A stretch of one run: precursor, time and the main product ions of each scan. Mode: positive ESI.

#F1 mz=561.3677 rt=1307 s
148.0700[109],
175.1550[236],
178.0808[238],
403.1568[358],
433.2431[93],
441.2906[281],
455.1566[999],
459.3149[573],
489.3390[395],
525.1710[204],
525.3591[358],
543.3548[624]

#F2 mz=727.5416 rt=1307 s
357.2621[25],
359.2604[148],
360.2506[74],
371.2093[377],
377.2883[406],
379.2024[51],
395.2299[104],
395.2961[999]

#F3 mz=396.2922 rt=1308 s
70.0692[140],
88.0742[67],
91.0592[68],
125.0623[107],
129.0791[54],
137.0974[28],
147.0838[87],
148.0751[58],
148.1171[175],
149.9828[117],
204.1142[137],
221.9526[71],
228.1866[108],
246.1874[75],
256.1815[38],
274.1805[40],
331.2599[43],
360.2550[159],
360.2775[45],
378.2650[46],
378.2869[999],
396.2881[975]

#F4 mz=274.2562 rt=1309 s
51.0261[84],
55.0237[22],
128.0629[33],
143.0687[26],
160.0688[37],
172.0790[163],
173.0540[58],
176.1468[29],
201.0459[999],
228.1369[301],
229.2003[22]

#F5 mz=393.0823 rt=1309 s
86.0915[105],
103.0527[231],
149.0286[727],
150.0233[209],
151.0237[70],
151.0358[70],
234.1500[999],
237.0770[350],
346.9410[423]

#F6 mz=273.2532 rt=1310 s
55.0569[249],
55.0628[41],
67.0532[92],
67.0594[504],
69.0730[46],
79.0537[224],
81.0718[453],
91.0625[107],
93.0672[54],
95.0874[818],
97.0977[55],
109.0950[175],
109.1056[555],
117.0725[242],
123.0800[248],
135.1158[130],
137.0898[131],
151.1459[137],
175.1470[999],
193.1487[155],
193.1644[544],
228.1983[422]

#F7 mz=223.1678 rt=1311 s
65.0424[35],
73.0474[72],
75.0284[67],
114.9995[43],
118.9985[110],
132.0015[22],
132.9227[20],
133.0136[104],
148.9528[41],
149.0196[23],
160.9570[74],
162.9265[14],
162.9701[144],
164.9846[123],
175.9759[123],
178.9650[25],
180.9776[20],
188.9898[16],
189.0171[118],
191.0008[999],
207.0302[701],
209.0073[55]

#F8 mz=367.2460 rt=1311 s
149.0193[212],
367.2503[999]

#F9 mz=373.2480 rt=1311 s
72.0825[90],
73.0478[191],
131.0525[216],
141.0677[70],
151.1128[150],
187.0764[669],
199.0801[100],
215.0621[58],
218.1174[417],
228.0791[119],
235.1478[181],
250.9841[125],
252.9623[157],
257.1452[126],
267.0078[90],
267.9833[64],
268.9973[457],
270.9684[97],
285.1496[999],
356.2194[207],
356.2394[126],
357.0692[156]

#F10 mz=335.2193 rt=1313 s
56.0596[613],
79.0540[818],
149.0210[999],
171.1179[535],
263.2361[332]

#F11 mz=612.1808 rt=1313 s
73.0501[226],
75.0486[115],
147.0670[268],
221.0723[328],
221.0891[263],
222.0796[66],
223.0797[527],
252.9719[211],
265.0113[431],
267.0018[108],
268.9868[579],
281.0517[999],
282.0461[296],
283.0394[74],
355.0688[457],
355.0791[333],
356.0691[833],
357.0578[167],
357.0804[250],
400.9810[353],
417.0244[135]

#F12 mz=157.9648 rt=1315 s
56.9661[36],
60.9883[374],
63.0081[76],
70.0651[120],
72.9892[999],
84.9337[88],
91.0549[46],
115.0510[51],
116.9715[104],
116.9822[207],
128.0595[108]

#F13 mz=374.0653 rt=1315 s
69.0354[34],
69.0735[67],
73.0462[156],
81.0735[110],
87.0485[340],
91.0590[39],
115.0411[174],
133.0142[187],
181.0685[409],
251.9610[193],
253.9621[323],
267.0078[265],
269.0016[332],
269.0086[133],
269.9896[999],
335.1982[223],
358.0574[115]

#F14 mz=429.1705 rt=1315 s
57.0721[52],
335.1724[64],
371.1909[201],
371.2141[502],
393.1884[999]

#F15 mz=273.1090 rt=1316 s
55.0560[268],
67.0580[345],
81.0649[81],
81.0735[54],
84.9601[166],
95.0842[410],
95.0950[117],
97.0996[118],
133.1111[208],
151.1496[222],
175.1500[636],
181.0809[81],
193.1613[460],
211.1602[524],
228.2014[999],
255.1442[384]

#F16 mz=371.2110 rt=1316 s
73.0481[273],
101.0592[37],
111.0439[55],
129.0534[61],
133.0132[58],
147.0661[49],
178.9655[54],
181.0548[70],
207.0292[77],
222.9289[97],
248.9913[166],
250.9679[433],
265.0203[93],
266.9988[999],
268.9800[59],
281.0487[255],
285.0125[49],
317.1771[46],
335.1891[259],
353.1953[97],
355.0697[381],
371.2086[430]

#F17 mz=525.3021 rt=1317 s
463.3095[34],
465.2885[102],
507.2769[71],
525.3040[999]

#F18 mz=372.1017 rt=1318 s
73.0488[304],
74.0477[110],
129.0534[34],
133.0207[39],
149.0484[42],
208.0370[74],
222.9399[76],
223.9301[13],
223.9378[83],
248.9849[67],
249.9828[61],
249.9916[47],
250.9677[276],
251.9727[230],
266.0056[28],
267.0014[362],
267.1623[28],
268.0006[999],
281.0497[172],
282.0458[179],
282.0655[86],
356.0675[321]

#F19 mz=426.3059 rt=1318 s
72.9423[40],
101.0612[999],
195.0528[130],
227.0350[980],
336.2183[639],
409.2814[94]

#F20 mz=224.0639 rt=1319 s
73.0501[38],
74.0494[52],
96.9403[87],
97.9665[54],
119.9977[72],
133.0150[76],
134.0064[38],
141.9368[52],
147.9383[40],
160.0702[56],
161.9533[168],
163.9685[112],
164.9866[63],
165.9844[42],
165.9953[42],
178.9572[73],
179.9630[59],
190.0250[91],
191.0036[296],
192.0003[719],
208.0337[999],
208.0562[79]

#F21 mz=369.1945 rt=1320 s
105.0732[129],
110.9765[44],
132.9990[146],
147.0431[102],
151.0115[362],
165.0510[487],
181.0546[57],
195.0669[294],
211.0589[702],
211.0673[336],
223.1051[189],
225.0758[95],
237.1010[259],
238.9942[521],
251.0963[133],
272.0684[139],
333.1684[999],
333.1822[269],
351.1624[395],
351.1923[118]

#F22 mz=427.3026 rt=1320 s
211.0762[40],
228.0453[230],
255.0364[44],
262.0504[45],
332.1426[101],
369.1917[53],
427.3026[999]

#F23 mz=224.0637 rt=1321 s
51.9452[41],
73.0450[116],
84.9416[26],
96.9433[14],
133.0054[49],
134.0180[16],
137.9681[67],
159.9758[36],
161.9586[253],
163.9693[182],
164.9857[128],
165.9820[55],
165.9923[55],
176.9778[19],
190.0272[157],
191.0024[236],
192.0014[999],
207.0237[82],
208.0334[778]

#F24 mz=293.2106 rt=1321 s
84.9572[114],
91.0565[999],
95.0875[180],
105.0645[63],
149.0184[902],
219.0938[182]

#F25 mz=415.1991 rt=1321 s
110.9789[30],
124.9896[26],
165.0636[33],
167.0386[30],
181.0548[110],
186.0080[38],
195.0658[20],
197.0012[26],
203.0378[20],
205.0541[27],
205.0841[20],
211.0610[376],
229.0763[21],
239.0557[58],
240.0658[54],
290.1085[24],
333.1707[366],
351.1819[246],
369.1928[999],
377.2273[27],
379.2818[18],
387.2045[83]

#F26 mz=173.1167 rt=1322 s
51.9426[15],
55.0534[15],
55.9365[267],
62.9860[49],
65.0402[17],
67.0585[109],
69.0463[85],
71.0633[86],
71.9328[35],
76.0235[143],
88.0098[38],
90.9037[999],
95.0889[60],
103.0397[42],
107.0848[21],
129.0645[47],
131.9283[165]

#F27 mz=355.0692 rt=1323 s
95.0861[50],
97.0663[251],
165.0753[196],
250.9681[242],
266.9971[999]

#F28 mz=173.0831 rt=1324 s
55.9337[31],
55.9402[186],
57.0334[47],
62.9819[180],
62.9872[49],
67.0551[85],
67.9343[102],
69.0476[86],
71.0632[200],
72.9364[18],
76.0201[18],
88.0154[68],
90.9041[999],
103.0398[42],
131.9188[24],
131.9302[71],
158.0659[208],
173.0813[163]

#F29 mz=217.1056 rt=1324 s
55.0551[181],
69.0678[405],
74.9338[105],
83.0530[999],
126.0934[273],
133.0681[562],
153.0090[151],
155.0675[455],
185.0681[497]

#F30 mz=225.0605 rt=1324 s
75.0501[28],
91.0578[20],
105.0298[66],
120.9925[117],
135.0067[25],
142.9755[77],
162.9483[164],
164.9658[110],
166.9821[55],
177.9771[57],
191.0276[118],
192.9983[901],
207.0816[31],
209.0264[999]

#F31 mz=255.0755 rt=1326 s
72.9386[51],
113.0368[84],
127.0544[223],
128.0428[67],
140.0495[374],
153.0664[24],
154.0636[392],
167.1251[77],
181.0798[768],
237.0620[999],
237.1833[122]

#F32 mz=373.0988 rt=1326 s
73.0465[222],
91.0576[38],
147.0668[32],
149.0623[65],
180.9679[90],
209.0346[39],
250.9854[21],
250.9999[42],
251.9724[21],
252.0317[42],
252.9640[348],
266.9959[185],
267.0169[174],
267.9970[44],
268.9962[999],
281.0456[145],
283.0398[292],
287.0063[68],
357.0630[454],
357.0777[76]

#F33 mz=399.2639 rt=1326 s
101.0637[27],
115.0525[7],
161.1049[25],
175.1195[39],
187.1236[100],
189.0004[18],
189.1420[36],
201.1355[37],
363.2336[50],
363.2950[139],
369.2469[184],
381.2507[77],
381.3120[65],
399.2666[999]

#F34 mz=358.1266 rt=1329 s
214.0761[47],
214.0905[235],
242.0781[300],
243.0756[125],
243.0912[999],
244.0958[251],
312.1307[170],
316.1125[343],
340.1113[385],
340.1360[504],
340.2838[356],
341.0865[356],
341.1091[356]

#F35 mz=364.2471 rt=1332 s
57.0723[44],
86.1020[55],
156.0824[147],
201.0439[125],
218.0600[130],
282.0834[74],
282.1005[198],
293.1065[50],
301.1854[153],
319.1859[999],
346.1798[356]

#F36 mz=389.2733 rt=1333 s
73.0471[499],
74.0480[126],
149.0227[89],
178.9640[49],
207.0347[420],
223.9363[55],
249.9892[58],
251.9597[348],
251.9802[116],
267.0057[597],
267.9966[867],
281.0579[184],
282.0572[184],
356.0599[207],
356.0726[999],
372.0944[211]

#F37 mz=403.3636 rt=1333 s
65.0379[532],
81.0685[594],
129.0164[999],
130.0661[251],
142.0715[524],
258.0946[706],
368.3282[422]

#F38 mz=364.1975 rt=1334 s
81.0768[121],
84.9573[309],
115.0511[72],
180.0409[180],
185.1026[274],
282.1071[338],
284.8813[227],
319.1813[360],
319.1953[599],
319.2026[599],
346.1837[999]

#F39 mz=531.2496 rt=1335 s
211.0685[202],
351.2018[45],
369.1956[999],
370.1940[70],
485.2341[27]

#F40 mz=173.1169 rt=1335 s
55.0560[122],
55.9379[74],
62.9820[105],
67.0535[135],
69.0407[109],
71.0610[28],
72.9369[56],
76.0226[259],
90.9025[999],
90.9775[63],
103.0282[67],
131.9316[227]

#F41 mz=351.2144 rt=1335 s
155.1020[43],
181.0524[15],
181.1160[61],
197.0149[32],
212.0632[133],
212.0759[50],
239.0604[123],
333.1872[42],
351.2096[999]

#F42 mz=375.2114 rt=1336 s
73.0511[90],
199.0635[112],
217.0829[117],
227.0673[159],
254.9600[169],
271.0029[87],
357.2002[50],
375.2153[999]

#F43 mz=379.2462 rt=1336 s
72.0848[134],
79.0557[19],
81.0729[76],
129.0716[24],
133.0614[49],
135.0779[122],
142.0824[25],
147.0792[77],
151.0753[233],
161.0968[53],
175.0669[251],
194.1875[29],
245.1950[264],
273.1823[313],
290.2072[161],
344.2416[78],
344.2648[469],
361.2124[120],
361.2887[999]

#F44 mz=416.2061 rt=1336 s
182.0555[46],
197.0149[24],
205.0343[25],
211.0612[106],
211.0722[100],
212.0666[200],
240.0652[27],
310.1674[30],
334.1730[188],
352.1815[121],
370.1945[999],
388.1844[17]

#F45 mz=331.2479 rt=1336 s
55.0563[475],
60.0439[225],
67.0581[95],
77.0374[77],
79.0523[310],
80.9774[105],
93.0723[84],
95.0923[113],
97.0691[115],
98.9819[231],
98.9891[289],
113.1013[124],
139.1147[480],
140.8931[276],
141.1239[207],
143.0808[139],
155.1048[434],
165.1270[149],
185.1197[79],
277.2304[387],
295.2460[999],
313.2771[206]

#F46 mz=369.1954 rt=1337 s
110.9747[102],
135.0115[25],
137.0228[202],
151.0040[106],
165.0544[208],
167.0640[56],
181.0506[305],
193.0496[60],
211.0643[999],
239.0735[67],
240.0713[100],
323.1276[155],
333.1652[315],
333.1789[394],
351.1659[121],
351.1854[647]

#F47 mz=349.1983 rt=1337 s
56.0612[149],
67.0569[372],
68.0603[101],
68.0658[37],
81.0755[40],
93.0706[43],
94.0698[193],
96.0858[43],
108.0919[69],
109.1001[301],
110.1046[244],
120.0953[97],
138.0954[78],
139.1164[104],
155.1061[999],
156.1103[825],
176.1573[118],
250.2254[158],
260.2154[107],
278.2083[92],
278.2244[277],
296.2257[305]

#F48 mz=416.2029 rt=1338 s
55.0561[24],
86.0973[45],
211.0616[116],
211.0775[47],
212.0682[313],
235.0538[49],
240.0708[74],
240.0960[99],
352.1812[975],
370.2056[999]

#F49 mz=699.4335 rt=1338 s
211.0598[80],
229.0773[32],
240.0595[37],
333.1747[124],
351.1800[138],
369.1609[20],
369.1925[441],
699.4241[999]

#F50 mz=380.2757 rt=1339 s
72.0825[53],
81.0686[84],
137.0641[36],
160.0775[157],
175.0679[41],
176.1114[41],
185.0996[84],
274.1870[51],
291.2163[106],
299.1948[161],
334.1410[113],
345.2643[978],
362.2942[999],
380.2779[933]

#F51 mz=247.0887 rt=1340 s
55.9350[486],
56.9433[205],
56.9688[205],
68.9693[180],
72.9394[231],
81.0679[341],
84.9588[500],
97.9649[215],
98.9808[404],
110.9740[285],
111.0159[228],
112.9866[346],
113.0264[288],
124.0897[513],
128.8675[246],
140.9859[547],
170.9957[213],
186.0966[222],
201.0038[615],
201.0749[999],
202.0496[616],
229.1340[492]

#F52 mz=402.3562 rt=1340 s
67.0536[266],
81.0736[439],
84.9586[599],
105.0659[999],
121.1027[715],
145.1012[587],
199.1046[917],
214.9215[476],
227.0346[245],
321.2425[437],
338.1947[299],
357.1472[921]

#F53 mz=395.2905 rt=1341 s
67.0589[39],
69.0739[120],
70.0674[175],
81.0685[29],
87.0962[180],
119.0905[70],
123.1260[36],
135.1173[75],
147.0780[390],
163.0724[123],
217.0887[95],
237.1594[99],
245.1943[252],
259.1828[52],
330.2314[292],
330.2504[350],
359.2541[122],
359.2682[670],
377.2710[999],
377.2897[125],
395.2929[543]

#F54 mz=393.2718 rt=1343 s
129.0679[155],
141.0685[244],
149.0221[668],
150.0294[503],
151.0264[168],
157.1019[86],
311.1731[482],
333.1982[999],
357.2463[388],
393.2666[271]

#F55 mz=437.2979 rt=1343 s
91.0592[76],
129.0725[180],
130.0848[241],
133.0642[92],
133.0984[31],
135.0868[92],
143.0829[63],
147.0795[96],
151.0750[65],
171.0729[104],
245.1854[290],
273.1754[87],
419.2859[999],
419.3031[325]

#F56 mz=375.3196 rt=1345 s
67.0560[47],
70.0670[153],
73.0505[105],
81.0720[99],
95.0838[168],
115.0431[112],
187.0771[45],
225.2198[73],
227.1103[49],
252.9834[149],
253.9671[78],
254.9756[65],
269.0010[147],
270.9969[148],
292.2533[56],
292.2718[208],
310.2740[999],
322.2673[88],
339.3056[505],
340.2873[105],
357.3127[840],
358.3073[62]

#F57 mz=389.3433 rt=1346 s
55.0577[129],
67.0553[48],
73.0475[571],
149.0228[142],
207.0375[334],
250.9721[644],
251.9613[277],
251.9746[323],
266.9885[95],
267.9960[999],
356.0798[548]

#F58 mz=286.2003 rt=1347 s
67.0524[24],
67.0597[108],
69.0343[24],
71.0540[25],
71.0885[148],
85.0282[162],
86.1017[217],
95.0876[86],
107.0826[61],
109.0986[122],
119.0890[64],
132.0996[135],
137.0943[206],
155.1113[999],
268.1247[72]

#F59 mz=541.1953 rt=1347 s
150.0954[50],
151.0158[101],
181.0136[111],
369.1853[316],
457.2862[440],
457.3163[176],
487.3288[999],
523.1545[188],
523.1868[188]

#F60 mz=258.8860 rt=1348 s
55.9370[302],
56.9673[49],
82.9845[178],
84.9612[300],
127.8628[114],
131.0821[75],
132.9737[376],
140.9192[619],
144.8666[78],
171.8568[649],
189.8693[139],
199.8589[999]

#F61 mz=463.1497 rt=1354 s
133.1017[257],
147.0653[225],
185.1141[882],
197.1252[312],
207.0296[453],
223.0636[332],
281.0514[435],
283.1738[249],
296.2392[510],
330.2345[471],
342.0110[274],
367.1638[497],
369.1841[356],
369.1991[356],
373.2037[215],
375.2106[395],
403.1781[223],
417.0993[227],
417.1915[227],
427.1617[574],
430.0991[999],
445.2932[469]

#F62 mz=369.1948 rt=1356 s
110.9734[72],
133.0341[42],
137.0231[64],
151.0160[56],
153.0209[78],
163.0388[46],
165.0548[128],
181.0517[98],
193.0543[76],
209.0473[131],
211.0637[608],
225.0881[54],
237.0838[105],
238.1106[112],
238.9126[56],
240.0557[56],
315.1653[48],
321.1729[65],
333.1748[389],
351.1825[187],
351.2003[85],
369.1955[999]

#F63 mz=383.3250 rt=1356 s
57.0680[42],
72.0784[70],
72.0844[47],
133.0984[95],
167.0105[36],
196.1369[154],
201.1328[273],
348.2741[359],
348.2939[924],
365.3166[999]

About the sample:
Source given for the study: vinegar
Mass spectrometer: Agilent 5977B,  TripleTOF5600
Material: commercial vinegar
Study: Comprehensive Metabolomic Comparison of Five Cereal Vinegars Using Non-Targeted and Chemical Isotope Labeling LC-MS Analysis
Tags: GC-MS, LC-MS
